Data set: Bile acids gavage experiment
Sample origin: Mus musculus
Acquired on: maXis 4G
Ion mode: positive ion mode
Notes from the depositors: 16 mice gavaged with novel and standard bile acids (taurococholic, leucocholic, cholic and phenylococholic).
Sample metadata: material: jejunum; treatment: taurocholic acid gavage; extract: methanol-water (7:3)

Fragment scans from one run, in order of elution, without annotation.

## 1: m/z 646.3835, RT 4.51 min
129.1063 / 99; 183.1532 / 71; 215.1410 / 999; 216.1409 / 165; 227.1756 / 155; 229.1559 / 74; 244.1263 / 66; 263.1414 / 203; 286.1726 / 373; 319.2372 / 60; 337.2512 / 117; 338.2544 / 78; 340.2490 / 69; 419.2355 / 106; 462.2672 / 347; 463.2670 / 149; 470.3263 / 82; 481.2831 / 115; 514.2709 / 69; 568.2853 / 64; 643.3751 / 115; 644.3825 / 96

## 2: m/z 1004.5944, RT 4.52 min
260.1029 / 63; 263.1376 / 890; 264.1460 / 144; 265.1465 / 73; 337.2534 / 105; 369.2131 / 57; 462.2625 / 944; 463.2632 / 214; 464.2770 / 91; 465.2828 / 89; 480.2737 / 434; 481.2861 / 199; 488.2288 / 259; 489.3036 / 999; 490.3067 / 298; 491.3103 / 81; 498.2816 / 352; 499.2951 / 110; 516.2908 / 213; 517.3084 / 126; 518.2886 / 55; 618.3237 / 117

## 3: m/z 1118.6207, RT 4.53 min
248.1281 / 46; 326.2394 / 52; 425.3116 / 51; 462.2670 / 285; 463.2731 / 90; 480.2784 / 123; 489.3173 / 48; 498.2842 / 109; 499.2839 / 45; 516.3080 / 81; 517.3009 / 47; 531.2522 / 999; 532.2589 / 348; 533.2672 / 50; 560.3644 / 48; 588.3735 / 151; 617.3561 / 61; 618.3687 / 64; 685.4283 / 43; 694.3261 / 158; 793.3906 / 83; 1118.6218 / 560

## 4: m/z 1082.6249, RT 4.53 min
301.2003 / 37; 462.2639 / 187; 464.2743 / 36; 480.2739 / 241; 481.2796 / 103; 482.2870 / 36; 498.2841 / 350; 499.2926 / 225; 516.2946 / 240; 517.2961 / 122; 533.3348 / 38; 566.2831 / 46; 566.3727 / 58; 603.3162 / 46; 617.3669 / 999; 618.3635 / 424; 619.3633 / 166; 620.3169 / 37; 1031.5889 / 409; 1032.5925 / 158; 1033.5835 / 99; 1034.5775 / 47

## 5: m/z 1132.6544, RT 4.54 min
242.1624 / 36; 263.1381 / 234; 264.1442 / 40; 355.2310 / 197; 356.2403 / 95; 462.2303 / 42; 462.2697 / 244; 463.2668 / 135; 464.2580 / 44; 480.2785 / 198; 481.2808 / 101; 498.2899 / 153; 499.2941 / 38; 500.2757 / 39; 516.3016 / 115; 529.2645 / 36; 600.3657 / 36; 617.3661 / 999; 618.3673 / 342; 619.3801 / 104; 921.7510 / 33; 1031.5900 / 50

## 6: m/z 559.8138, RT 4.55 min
130.0527 / 257; 147.0790 / 999; 148.0840 / 117; 159.0902 / 120; 199.1488 / 138; 199.1803 / 622; 227.1747 / 905; 230.1137 / 214; 231.0980 / 134; 238.1200 / 123; 248.1246 / 729; 249.1240 / 119; 256.1405 / 131; 263.1468 / 131; 284.1401 / 304; 326.2441 / 398; 327.2553 / 117; 385.1861 / 229; 425.3124 / 134; 462.2638 / 126; 489.3167 / 135; 531.2573 / 454

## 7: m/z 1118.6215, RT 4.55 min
227.1741 / 51; 326.2413 / 60; 337.2496 / 63; 426.3107 / 72; 462.2649 / 385; 463.2716 / 103; 480.2753 / 294; 482.2991 / 68; 489.2990 / 69; 498.2856 / 215; 499.2972 / 60; 516.2990 / 108; 517.2991 / 82; 531.2530 / 999; 532.2555 / 275; 588.3763 / 82; 589.3833 / 70; 694.3221 / 238; 695.3410 / 81; 793.3904 / 93; 1031.6027 / 66; 1118.6302 / 485

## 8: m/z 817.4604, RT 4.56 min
175.1259 / 45; 187.1053 / 42; 227.1754 / 53; 244.1587 / 42; 263.1391 / 102; 279.1768 / 41; 284.1953 / 45; 337.2468 / 171; 338.2494 / 67; 375.2140 / 43; 462.2664 / 999; 463.2670 / 284; 464.2766 / 84; 480.2766 / 648; 481.2726 / 215; 482.2777 / 103; 489.2925 / 41; 498.2854 / 350; 516.2894 / 81; 517.3009 / 80; 531.2506 / 168; 694.3348 / 59

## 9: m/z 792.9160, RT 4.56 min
227.1780 / 66; 337.2560 / 193; 378.2095 / 53; 462.2698 / 999; 463.2709 / 393; 464.2649 / 170; 480.2746 / 657; 481.2799 / 171; 482.2783 / 111; 498.2312 / 57; 498.2871 / 524; 499.2847 / 184; 500.2801 / 77; 516.2960 / 325; 517.2935 / 62; 518.3008 / 57; 533.3217 / 255; 538.2849 / 536; 540.2677 / 65; 563.2737 / 57; 648.2421 / 54; 649.2769 / 58

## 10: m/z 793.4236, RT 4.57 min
120.0818 / 61; 229.1605 / 51; 319.2379 / 79; 337.2489 / 152; 462.2663 / 999; 463.2701 / 384; 464.2771 / 169; 480.2720 / 593; 481.2914 / 172; 482.2837 / 132; 497.6553 / 73; 498.2875 / 552; 499.2903 / 190; 500.2785 / 108; 516.3008 / 330; 517.3027 / 118; 518.3009 / 68; 520.2684 / 66; 538.2778 / 456; 539.2850 / 112; 554.2412 / 73; 560.2675 / 63

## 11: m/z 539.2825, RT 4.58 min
86.1030 / 73; 148.0063 / 999; 150.0022 / 137; 159.1196 / 62; 229.1515 / 63; 319.2393 / 69; 337.2520 / 81; 338.2460 / 71; 339.2669 / 64; 359.2334 / 84; 395.2553 / 353; 396.2587 / 199; 413.2632 / 370; 414.2673 / 116; 465.2730 / 184; 484.2461 / 469; 485.2456 / 116; 486.2575 / 93; 502.2590 / 201; 503.2686 / 132; 520.2637 / 213; 521.2665 / 72

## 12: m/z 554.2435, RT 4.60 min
113.0262 / 65; 120.0834 / 70; 159.0953 / 106; 187.1506 / 63; 202.1090 / 71; 203.1366 / 76; 211.1405 / 64; 213.1573 / 128; 227.1776 / 91; 229.1551 / 99; 233.1669 / 67; 272.1669 / 63; 274.0687 / 62; 302.1328 / 64; 337.2467 / 70; 340.2545 / 64; 462.2556 / 149; 516.1976 / 67; 518.2283 / 69; 521.2522 / 66; 536.2382 / 248; 554.2483 / 999

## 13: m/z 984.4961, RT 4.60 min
208.0669 / 28; 337.2529 / 99; 338.2617 / 67; 418.2245 / 27; 462.2654 / 999; 463.2673 / 299; 464.2758 / 98; 465.2545 / 30; 469.3415 / 41; 480.1950 / 25; 480.2748 / 564; 481.2812 / 149; 482.2863 / 32; 486.2406 / 24; 498.2841 / 451; 499.2923 / 216; 500.2804 / 50; 501.2943 / 29; 516.2941 / 326; 517.3041 / 100; 518.2915 / 25; 538.2769 / 24

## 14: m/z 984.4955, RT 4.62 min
86.1019 / 41; 245.1895 / 58; 337.2494 / 116; 338.2503 / 68; 382.1039 / 45; 462.2029 / 49; 462.2660 / 999; 463.2677 / 340; 464.2708 / 92; 469.3505 / 55; 471.3590 / 47; 480.2755 / 700; 481.2774 / 158; 482.2900 / 114; 486.2481 / 40; 498.2895 / 299; 499.2918 / 164; 500.2784 / 41; 516.2937 / 283; 517.3009 / 63; 518.2896 / 43; 539.2763 / 90

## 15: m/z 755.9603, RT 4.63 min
129.1047 / 100; 213.1643 / 67; 263.1417 / 173; 319.2389 / 95; 326.2457 / 73; 337.2512 / 69; 337.2714 / 74; 360.1647 / 70; 361.2103 / 77; 462.2650 / 999; 463.2675 / 290; 464.2769 / 132; 480.2738 / 405; 481.2868 / 117; 487.3295 / 81; 498.2955 / 334; 499.2882 / 99; 501.3012 / 70; 516.3016 / 289; 540.2531 / 83; 546.2802 / 74; 596.3901 / 72

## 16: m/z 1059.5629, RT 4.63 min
337.2523 / 104; 462.2627 / 376; 463.2724 / 141; 480.2770 / 766; 481.2824 / 156; 482.2655 / 123; 498.2844 / 803; 499.2924 / 220; 500.2925 / 92; 516.2465 / 104; 516.2943 / 999; 517.2907 / 320; 518.2935 / 117; 533.3237 / 222; 538.2723 / 200; 1015.5930 / 104; 1031.5873 / 687; 1032.5862 / 338; 1033.5782 / 142; 1034.5916 / 102; 1055.5721 / 130; 1056.5725 / 82

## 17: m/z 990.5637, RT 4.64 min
227.1647 / 85; 284.1375 / 97; 326.2383 / 171; 337.2469 / 97; 403.1986 / 999; 404.2024 / 156; 425.3112 / 227; 462.2623 / 379; 463.2700 / 82; 464.2712 / 83; 475.2925 / 99; 480.2764 / 157; 489.3065 / 210; 490.3053 / 83; 498.2868 / 222; 516.2955 / 81; 560.3782 / 183; 566.2598 / 239; 567.2620 / 86; 588.3757 / 509; 589.3710 / 127; 990.5610 / 288

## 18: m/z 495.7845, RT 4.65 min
126.0254 / 230; 159.0910 / 47; 159.1199 / 38; 199.1472 / 65; 199.1803 / 45; 208.0660 / 180; 209.1340 / 56; 213.1634 / 71; 214.1646 / 38; 227.1416 / 131; 227.1774 / 101; 229.1594 / 46; 241.1942 / 43; 256.1475 / 52; 319.2401 / 235; 335.2352 / 43; 337.2517 / 565; 338.2567 / 69; 352.1580 / 59; 462.2643 / 999; 463.2694 / 148; 480.2737 / 165

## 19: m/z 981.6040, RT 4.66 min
189.1175 / 50; 209.1347 / 48; 215.1417 / 50; 242.1824 / 47; 245.1085 / 48; 337.2551 / 117; 462.2654 / 999; 463.2713 / 322; 464.2780 / 130; 469.3315 / 47; 480.2762 / 678; 481.2852 / 170; 482.2725 / 51; 498.2837 / 589; 499.2405 / 62; 499.2867 / 157; 500.2879 / 61; 516.2967 / 289; 517.3005 / 109; 518.2844 / 47; 808.1243 / 52; 902.3774 / 43

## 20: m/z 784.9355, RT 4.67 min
215.1427 / 30; 229.1565 / 32; 337.2530 / 70; 413.2545 / 39; 462.2657 / 999; 463.2699 / 269; 464.2654 / 103; 480.2751 / 563; 481.2804 / 149; 482.2723 / 113; 498.2872 / 457; 499.2883 / 214; 500.3006 / 39; 502.2612 / 53; 516.2949 / 319; 517.2990 / 79; 520.2670 / 98; 521.2712 / 60; 533.3292 / 43; 538.2797 / 984; 539.2828 / 395; 540.2826 / 111

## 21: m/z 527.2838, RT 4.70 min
148.0081 / 261; 227.1548 / 95; 229.1528 / 105; 243.1736 / 268; 284.1980 / 113; 319.2408 / 162; 337.2548 / 262; 356.2571 / 113; 395.2577 / 90; 462.2654 / 999; 463.2649 / 324; 464.2667 / 192; 476.2899 / 99; 480.2751 / 353; 481.2817 / 94; 484.2486 / 214; 496.2805 / 85; 498.2978 / 93; 500.2171 / 103; 502.2640 / 200; 503.2632 / 144; 520.2642 / 380

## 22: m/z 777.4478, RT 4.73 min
337.2505 / 121; 338.2545 / 28; 462.2649 / 999; 463.2680 / 358; 464.2716 / 94; 465.2747 / 33; 480.2750 / 639; 481.2803 / 274; 482.2756 / 114; 483.2747 / 27; 498.2865 / 572; 499.2868 / 206; 500.2908 / 102; 501.2945 / 21; 516.2968 / 327; 517.3000 / 116; 518.3034 / 51; 538.2773 / 48

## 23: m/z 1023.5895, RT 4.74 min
462.2653 / 352; 463.2750 / 115; 464.2817 / 75; 465.2737 / 64; 480.2771 / 540; 481.2846 / 116; 482.2854 / 139; 498.2893 / 699; 499.2897 / 293; 500.2965 / 92; 504.2532 / 55; 516.2993 / 999; 517.3018 / 252; 518.3026 / 69; 533.3240 / 149; 534.3222 / 69; 538.2788 / 193; 1013.5628 / 88; 1015.5991 / 278; 1016.6027 / 79; 1017.6166 / 174; 1018.6100 / 95

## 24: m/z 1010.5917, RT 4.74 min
337.2543 / 149; 462.2639 / 999; 463.2685 / 196; 464.2789 / 170; 471.2201 / 95; 472.2326 / 61; 478.2619 / 94; 480.2753 / 944; 481.2751 / 174; 482.3163 / 55; 496.2700 / 112; 498.2859 / 699; 499.2863 / 147; 500.2899 / 55; 516.2995 / 505; 517.3030 / 50; 538.2931 / 57; 669.3638 / 67; 670.3539 / 58; 699.3684 / 103; 782.4468 / 184; 1010.5916 / 156

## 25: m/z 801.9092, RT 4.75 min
330.1649 / 58; 337.2518 / 298; 355.2802 / 82; 462.2638 / 999; 463.1851 / 60; 463.2646 / 355; 464.2687 / 208; 480.2771 / 624; 481.2811 / 159; 482.2916 / 83; 498.2887 / 592; 499.2905 / 168; 516.2462 / 60; 516.2988 / 287; 517.2053 / 94; 517.3047 / 260; 534.3270 / 72; 538.2750 / 192; 539.2807 / 123; 554.2431 / 74; 570.2115 / 61; 799.4486 / 66

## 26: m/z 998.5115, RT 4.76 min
289.1808 / 25; 307.1893 / 24; 337.2513 / 106; 338.2579 / 22; 462.2653 / 999; 463.2696 / 326; 464.2713 / 90; 480.2763 / 649; 481.2793 / 152; 482.2780 / 52; 498.2866 / 384; 499.2884 / 108; 500.2906 / 32; 516.2962 / 162; 517.2968 / 33

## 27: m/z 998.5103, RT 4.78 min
126.0257 / 30; 289.1740 / 25; 337.2517 / 119; 338.2552 / 44; 462.2649 / 999; 463.2699 / 310; 464.2679 / 65; 480.2761 / 689; 481.2805 / 168; 482.2808 / 50; 498.2864 / 391; 499.2918 / 127; 500.2895 / 28; 516.2947 / 100; 517.3019 / 29

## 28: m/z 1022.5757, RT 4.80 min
462.2697 / 424; 463.2746 / 157; 464.2762 / 198; 480.2728 / 770; 481.2758 / 126; 482.2774 / 109; 482.2993 / 140; 498.2881 / 999; 499.2899 / 200; 500.2512 / 110; 500.3090 / 116; 505.2018 / 273; 516.3010 / 964; 517.2977 / 522; 518.3002 / 103; 533.3190 / 246; 534.3314 / 173; 538.2812 / 353; 1015.6008 / 365; 1016.5810 / 129; 1017.5912 / 118; 1022.5864 / 111

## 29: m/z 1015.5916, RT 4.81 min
337.2496 / 111; 460.3002 / 35; 462.2661 / 999; 463.2675 / 201; 464.2777 / 207; 465.2906 / 92; 478.2570 / 50; 478.3143 / 28; 479.2580 / 31; 480.2034 / 33; 480.2771 / 758; 481.2786 / 199; 482.2913 / 140; 483.2808 / 48; 496.2684 / 80; 498.2895 / 712; 499.2916 / 158; 500.2908 / 127; 501.2988 / 49; 516.2961 / 428; 517.3055 / 101; 538.2884 / 42

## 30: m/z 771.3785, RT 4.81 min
126.0278 / 22; 180.1025 / 228; 209.1313 / 27; 303.1702 / 423; 304.1726 / 68; 305.1838 / 57; 319.2401 / 55; 337.2506 / 277; 338.2535 / 35; 352.1549 / 31; 356.1309 / 114; 462.2661 / 999; 463.2718 / 274; 464.2736 / 92; 470.2633 / 23; 480.2766 / 417; 481.2199 / 52; 481.2767 / 112; 498.2866 / 241; 499.2858 / 52; 516.2958 / 70; 517.2997 / 21
